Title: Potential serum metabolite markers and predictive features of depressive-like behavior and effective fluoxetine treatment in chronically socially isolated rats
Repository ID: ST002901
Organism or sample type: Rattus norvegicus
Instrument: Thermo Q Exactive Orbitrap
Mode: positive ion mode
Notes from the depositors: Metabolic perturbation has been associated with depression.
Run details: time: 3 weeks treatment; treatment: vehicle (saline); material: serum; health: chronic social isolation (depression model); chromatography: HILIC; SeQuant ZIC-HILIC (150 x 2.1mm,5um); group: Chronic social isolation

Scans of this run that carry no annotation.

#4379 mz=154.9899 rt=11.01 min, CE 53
54.3516 651
64.9014 667
78.1577 700
99.7118 722
114.5923 999

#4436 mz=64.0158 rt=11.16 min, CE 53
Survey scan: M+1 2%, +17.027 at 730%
52.5960 664
64.0185 999

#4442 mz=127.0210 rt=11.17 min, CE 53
68.0497 291
81.0450 993
86.0603 493
109.0159 999

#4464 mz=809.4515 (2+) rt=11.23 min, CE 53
112.0869 27
115.0537 60
115.0856 24
117.0571 63
120.0812 347
130.0657 137
132.0801 84
142.0652 22
159.0914 60
170.0600 28
171.1124 54
173.1281 66
181.0966 73
199.1078 39
201.1238 35
219.1494 32
280.1674 36
287.1509 125
400.2368 30
731.2342 22
809.4552 999
1597.5653 28

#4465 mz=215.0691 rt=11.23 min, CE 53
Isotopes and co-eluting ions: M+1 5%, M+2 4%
69.9330 284
70.0657 411
72.0811 733
90.0552 506
91.9494 999

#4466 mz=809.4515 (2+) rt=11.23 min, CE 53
112.0867 71
115.0539 81
117.0575 60
120.0811 639
121.0840 56
124.9996 75
130.0654 227
132.0812 143
142.0649 47
159.0920 164
171.1123 87
173.1282 121
181.0974 186
184.0733 68
199.1076 69
219.1486 47
225.1708 47
280.1659 56
287.1511 140
400.2357 63
706.7756 44
809.4545 999

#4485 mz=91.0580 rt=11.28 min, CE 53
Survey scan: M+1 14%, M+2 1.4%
63.4693 206
63.7563 208
64.8388 210
91.0587 999

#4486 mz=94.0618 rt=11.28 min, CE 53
54.0343 919
54.8530 428
60.5516 508
94.0623 999

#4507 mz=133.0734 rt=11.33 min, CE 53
88.0588 53
90.0552 580
91.0527 125
91.0585 999
115.0704 36
116.0545 31

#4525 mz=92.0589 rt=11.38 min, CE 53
51.1370 420
52.0187 999
53.8009 444
56.2783 467
66.7013 463
75.7421 471
75.8489 507
78.4418 531
79.6301 574
89.4256 518

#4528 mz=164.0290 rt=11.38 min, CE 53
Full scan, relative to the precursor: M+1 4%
60.0813 25
62.9821 999
120.0036 410
164.0297 287

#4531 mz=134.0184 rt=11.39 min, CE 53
91.0586 134
92.0594 999
134.0187 60

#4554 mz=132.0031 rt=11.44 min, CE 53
87.0555 46
90.0552 999
114.0664 23

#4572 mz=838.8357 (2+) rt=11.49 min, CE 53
158.9644 708
226.9518 501
362.9270 59
430.9138 148
498.9025 67
566.8897 360
634.8769 198
702.8651 999
770.8524 326
838.8400 291
906.8304 45
974.8111 36
1042.7993 49
1110.7917 41
1178.7749 46
1246.7728 33
1314.7596 36

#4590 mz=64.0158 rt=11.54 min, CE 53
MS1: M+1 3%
50.6774 999

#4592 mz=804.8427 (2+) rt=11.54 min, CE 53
158.9644 734
226.9288 30
226.9520 999
227.9536 26
362.9266 115
430.9162 219
498.9001 110
566.8901 157
634.8758 168
702.8649 223
770.8538 200
771.8599 34
838.8416 195
906.8290 227
974.8145 220
1042.8058 183
1110.7916 313
1178.7780 129
1246.7538 153
1247.7795 26
1314.7469 58
1382.7126 28

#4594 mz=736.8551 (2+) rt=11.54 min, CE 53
129.6052 21
148.4671 20
158.9644 999
226.9518 888
272.4210 21
362.9269 198
430.9147 259
431.9184 23
488.5757 23
498.9029 134
566.8901 155
634.8750 105
702.8636 220
770.8552 219
838.8395 249
906.8272 158
974.8151 162
1042.8021 123
1110.7936 141
1178.7332 30
1246.7593 40

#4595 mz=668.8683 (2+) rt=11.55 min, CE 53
122.9037 36
135.2854 43
158.9645 999
179.2277 46
226.9292 53
226.9519 796
343.3609 38
362.9264 171
396.8351 50
430.9131 240
498.9009 127
566.8876 128
634.8739 165
702.8612 209
756.1054 44
770.8495 172
838.8403 208
906.8290 75
974.8224 88
1275.4122 46

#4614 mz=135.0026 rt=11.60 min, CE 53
55.9335 166
57.0567 184
59.6896 218
61.2346 159
62.4270 180
91.9502 999
111.5500 197

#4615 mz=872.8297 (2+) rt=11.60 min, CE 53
158.9645 560
226.9520 999
314.1827 27
343.9903 23
362.9283 84
430.9142 123
498.9042 66
566.8943 93
634.8810 60
702.8653 147
770.8542 163
838.8429 122
906.8339 129
974.8218 116
1042.7992 139
1110.7920 186
1178.7775 143
1246.7684 209
1314.7583 119
1382.7446 129
1450.7209 39
1518.7112 48

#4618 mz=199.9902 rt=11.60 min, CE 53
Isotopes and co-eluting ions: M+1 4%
62.9818 28
90.9769 999
123.5902 23
176.6550 25
192.4703 23
195.9198 23

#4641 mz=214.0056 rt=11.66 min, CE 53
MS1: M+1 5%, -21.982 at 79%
62.9821 70
72.0705 77
91.9532 82
173.0301 652
214.0068 999

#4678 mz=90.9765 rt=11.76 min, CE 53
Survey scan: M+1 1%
51.2441 211
55.2978 217
58.5856 208
62.9820 999

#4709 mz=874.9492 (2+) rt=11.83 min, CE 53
199.1380 25
270.1870 28
272.0842 74
305.1586 87
367.1650 32
385.1708 36
452.2287 69
497.2520 62
537.2798 36
594.3032 85
664.1343 36
779.4713 35
874.9546 999
876.4624 51
907.7908 40
1073.6029 38
1247.6094 42

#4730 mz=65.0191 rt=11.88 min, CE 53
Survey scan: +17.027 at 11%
50.0012 872
51.9421 880
60.1436 999

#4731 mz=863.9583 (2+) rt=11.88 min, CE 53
120.0810 116
121.0837 16
127.0861 17
130.0648 49
132.0804 24
155.0812 16
157.0967 78
159.0911 19
173.1277 17
181.0977 24
185.0918 60
194.0939 16
268.1291 47
272.0853 58
385.1684 49
552.6700 23
654.2770 27
737.6136 29
822.4227 38
863.9628 999
921.4967 33
1047.4886 27

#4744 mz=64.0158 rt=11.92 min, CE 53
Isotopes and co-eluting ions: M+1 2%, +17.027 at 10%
53.2073 842
54.8009 974
55.6440 999

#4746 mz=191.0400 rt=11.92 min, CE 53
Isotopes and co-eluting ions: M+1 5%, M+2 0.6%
62.9822 51
70.0654 325
128.0712 49
173.0302 106
191.0408 999

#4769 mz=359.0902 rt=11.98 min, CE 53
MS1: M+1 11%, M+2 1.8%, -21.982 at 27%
62.9821 54
173.0301 119
191.0408 999
359.0919 454

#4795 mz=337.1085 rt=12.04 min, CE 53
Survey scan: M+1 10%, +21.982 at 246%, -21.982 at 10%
62.0072 150
191.0405 999
311.1534 188
312.2237 193

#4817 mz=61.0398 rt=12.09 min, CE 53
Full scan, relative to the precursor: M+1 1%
54.6042 12
61.0401 999

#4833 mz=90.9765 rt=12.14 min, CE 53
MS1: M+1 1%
54.6635 678
73.0843 999
80.7385 762
85.6737 759

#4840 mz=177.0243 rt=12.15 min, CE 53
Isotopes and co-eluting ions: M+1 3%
57.4031 338
62.5698 372
80.6541 416
109.0796 418
120.2264 458
131.1989 497
152.6571 435
174.7824 532
177.0255 999

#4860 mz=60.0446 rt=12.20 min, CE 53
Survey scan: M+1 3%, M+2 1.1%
60.0449 999
60.0561 847
60.0812 123

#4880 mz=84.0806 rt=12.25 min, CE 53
56.0499 669
84.0810 999

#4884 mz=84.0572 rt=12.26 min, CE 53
56.0500 999
84.0579 195

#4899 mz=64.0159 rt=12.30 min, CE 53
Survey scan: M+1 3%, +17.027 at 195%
51.3912 722
51.4553 702
64.0186 999

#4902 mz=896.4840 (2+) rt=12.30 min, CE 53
128.1073 71
130.0655 355
132.0801 212
142.0645 68
159.0914 224
169.0766 68
170.0963 67
171.1126 95
173.1287 152
181.0968 190
200.2837 60
219.1521 73
237.3311 64
282.6284 69
287.1500 229
393.7383 80
429.8837 83
822.4341 84
833.2067 100
851.3641 98
896.4923 999
1093.7660 95

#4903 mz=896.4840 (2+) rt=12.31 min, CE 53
124.2658 14
126.8156 13
130.0657 104
132.0804 51
134.3317 15
141.1028 15
159.0914 58
171.1128 54
173.1283 38
181.0964 63
199.1073 36
225.1713 29
280.1645 19
287.1507 75
568.7507 25
720.4937 24
821.9408 27
894.0941 29
896.4886 999
1124.7788 27
1758.5714 31

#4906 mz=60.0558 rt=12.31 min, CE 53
60.0448 226
60.0561 999
60.0812 153

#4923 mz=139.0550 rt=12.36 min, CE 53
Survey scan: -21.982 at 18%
71.8784 169
77.0277 999
92.0466 500
92.1107 414

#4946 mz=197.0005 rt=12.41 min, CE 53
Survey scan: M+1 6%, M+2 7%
50.1568 278
50.3345 283
52.1613 250
54.5166 276
58.4527 281
62.5852 309
72.9374 999
90.9481 500
96.1430 323
99.7402 345

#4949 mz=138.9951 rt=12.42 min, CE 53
65.9274 307
77.0274 999
82.8957 305
91.0841 370
92.0465 512
92.1103 496

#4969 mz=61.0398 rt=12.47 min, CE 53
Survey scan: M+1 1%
61.0401 999
61.0846 30

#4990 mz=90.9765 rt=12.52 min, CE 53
50.0156 833
56.0655 623
57.7400 678
65.4505 779
73.0842 999

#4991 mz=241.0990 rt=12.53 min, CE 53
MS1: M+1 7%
117.0658 165
127.0124 999
128.0160 891
184.1731 150
241.1011 440

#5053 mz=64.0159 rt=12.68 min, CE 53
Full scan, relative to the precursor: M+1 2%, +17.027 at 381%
64.4126 999

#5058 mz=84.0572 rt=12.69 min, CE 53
54.8946 129
56.0500 999

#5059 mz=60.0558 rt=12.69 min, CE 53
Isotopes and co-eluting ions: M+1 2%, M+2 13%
60.0561 999
60.0812 152

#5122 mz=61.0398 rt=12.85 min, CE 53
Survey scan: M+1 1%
61.0401 999
61.0845 13

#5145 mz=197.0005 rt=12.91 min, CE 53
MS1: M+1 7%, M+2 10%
57.0061 305
72.9375 999
91.9503 514
136.1568 367

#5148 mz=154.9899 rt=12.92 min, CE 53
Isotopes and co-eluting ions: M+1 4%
50.5448 639
54.1119 617
67.3690 725
72.5406 761
84.2610 776
90.2373 678
92.0834 745
97.9459 704
114.0675 999
139.6171 739

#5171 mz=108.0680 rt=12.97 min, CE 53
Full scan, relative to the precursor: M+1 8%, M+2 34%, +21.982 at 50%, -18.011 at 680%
65.4485 697
85.3150 709
85.7004 719
95.2096 999

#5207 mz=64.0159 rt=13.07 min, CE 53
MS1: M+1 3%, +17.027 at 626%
57.5700 899
58.3535 854
64.0188 999

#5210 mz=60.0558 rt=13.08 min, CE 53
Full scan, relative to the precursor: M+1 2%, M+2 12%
60.0561 999
60.0812 152

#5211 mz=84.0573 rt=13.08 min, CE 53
56.0499 999

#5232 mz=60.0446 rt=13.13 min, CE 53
60.0561 999
60.0812 143

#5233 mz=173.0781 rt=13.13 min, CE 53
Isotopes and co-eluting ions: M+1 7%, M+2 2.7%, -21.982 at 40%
50.4298 158
52.7799 132
86.0966 999
92.6651 164
95.1890 140
96.4935 156
120.6707 180
130.8003 148
171.4821 148
173.0796 235

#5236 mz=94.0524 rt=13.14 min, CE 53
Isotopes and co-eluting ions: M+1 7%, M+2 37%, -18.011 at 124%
52.7776 781
52.8487 710
54.0343 954
54.3302 752
60.0896 745
60.1015 780
70.3102 803
84.1354 999

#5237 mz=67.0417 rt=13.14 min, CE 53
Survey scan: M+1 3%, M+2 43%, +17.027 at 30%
53.9096 828
61.9817 815
67.0378 999
67.0416 985

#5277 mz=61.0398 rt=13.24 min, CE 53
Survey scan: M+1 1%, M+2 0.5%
61.0401 999
61.0846 24

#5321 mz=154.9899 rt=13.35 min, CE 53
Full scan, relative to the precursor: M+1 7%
72.9372 999
91.9500 923
144.0121 853

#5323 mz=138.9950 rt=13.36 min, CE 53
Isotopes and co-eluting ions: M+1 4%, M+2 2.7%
56.7336 683
67.1353 799
72.6329 717
76.6507 871
85.5840 851
92.1106 999
105.0952 798
115.5317 745
121.0393 852
